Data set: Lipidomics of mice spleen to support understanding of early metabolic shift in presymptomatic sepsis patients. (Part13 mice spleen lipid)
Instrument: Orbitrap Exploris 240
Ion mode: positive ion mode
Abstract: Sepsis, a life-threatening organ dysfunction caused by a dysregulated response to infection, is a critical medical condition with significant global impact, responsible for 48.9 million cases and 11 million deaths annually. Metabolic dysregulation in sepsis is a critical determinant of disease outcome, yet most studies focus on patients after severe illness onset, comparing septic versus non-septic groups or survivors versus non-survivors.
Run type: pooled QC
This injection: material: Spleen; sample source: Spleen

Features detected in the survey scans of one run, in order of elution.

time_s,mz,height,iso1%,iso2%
628,858.148,4.1e5,-,-
628,629.456,3.0e5,-,-
628,928.250,2.8e5,-,-
628,403.754,2.5e5,-,-
628,760.236,2.5e5,-,-
629,1000.397,6.3e5,-,-
629,964.254,5.9e5,74,-
629,726.540,4.0e5,-,-
629,512.416,3.5e5,-,-
629,570.457,3.0e5,-,-
629,258.098,2.0e5,-,-
629,297.082,1.8e5,-,-
630,1020.220,1.5e6,90,55
630,841.644,1.0e6,56,-
630,806.503,1.0e6,57,-
630,1025.299,8.7e5,-,-
630,874.487,6.4e5,-,-
630,1012.303,4.7e5,-,-
630,821.190,4.6e5,-,-
630,848.616,4.1e5,-,-
630,227.449,3.6e5,-,-
630,308.026,3.0e5,-,-
630,753.562,2.7e5,-,-
630,355.070,1.1e6,25,-
630,299.062,6.9e5,-,-
630,285.009,4.4e5,-,-
630,1045.329,3.7e5,-,-
630,509.585,3.1e5,-,-
631,1019.217,1.4e6,-,-
631,1000.178,7.4e5,-,-
631,748.543,5.0e5,45,-
631,867.471,4.5e5,-,-
631,429.089,2.9e5,-,-
631,736.473,1.1e6,-,-
631,1000.151,9.1e5,-,-
631,999.153,8.1e5,-,-
631,812.518,7.1e5,-,-
631,1431.003,6.5e5,-,-
631,966.245,5.1e5,-,-
631,668.618,4.7e5,-,-
631,792.604,3.8e5,-,-
631,770.606,3.7e5,-,-
631,784.529,3.0e5,-,-
631,223.064,2.7e5,-,-
631,249.576,2.7e5,-,-
632,203.086,1.5e6,-,-
632,1403.004,8.0e5,-,-
632,359.029,7.1e5,-,-
632,875.492,4.5e5,-,-
632,734.530,3.4e5,-,-
632,738.594,2.8e5,-,-
633,778.588,9.6e5,66,-
633,999.396,7.3e5,-,-
633,1044.326,6.4e5,-,-
633,607.391,5.6e5,-,-
633,787.529,4.6e5,-,-
633,528.411,3.2e5,-,-
633,250.075,2.3e5,-,-
633,1006.288,9.1e5,-,-
633,848.506,8.8e5,68,-
633,963.251,8.8e5,-,-
633,268.978,5.6e5,-,-
633,304.300,4.4e5,-,-
633,1432.004,4.0e5,-,-
633,1326.904,2.6e5,-,-
634,1363.855,1.4e6,98,-
634,740.557,9.6e5,-,-
634,1013.304,5.8e5,61,-
634,1413.003,3.6e5,123,-
634,1366.866,3.6e5,-,-
634,766.540,3.0e5,-,-
634,747.408,2.8e5,-,-
634,731.491,2.2e5,-,-
635,1384.972,1.7e6,115,56
635,1346.942,5.1e5,-,-
635,780.568,4.4e5,-,-
635,719.541,3.0e5,-,-
635,851.522,3.7e5,-,-
635,258.098,1.9e5,-,-
636,1428.024,3.9e5,-,-
636,782.568,3.2e5,-,-
636,344.228,1.7e5,-,-
637,1047.202,5.6e5,-,-
637,297.082,1.7e5,-,-
637,816.549,4.3e5,50,-
637,239.149,2.7e5,-,-
637,759.570,2.2e5,-,-
638,283.175,2.3e5,-,-
639,228.105,2.2e5,-,-
640,610.625,2.8e5,63,-
641,537.535,4.1e5,-,-
642,820.622,9.6e5,62,-
642,432.280,1.9e5,-,-
643,984.237,1.8e6,95,90
643,1014.263,2.4e5,-,-
643,214.918,2.3e5,-,-
643,1042.298,1.9e5,-,-
643,790.613,1.8e5,-,-
644,540.535,6.1e5,42,-
644,1012.262,2.0e5,95,-
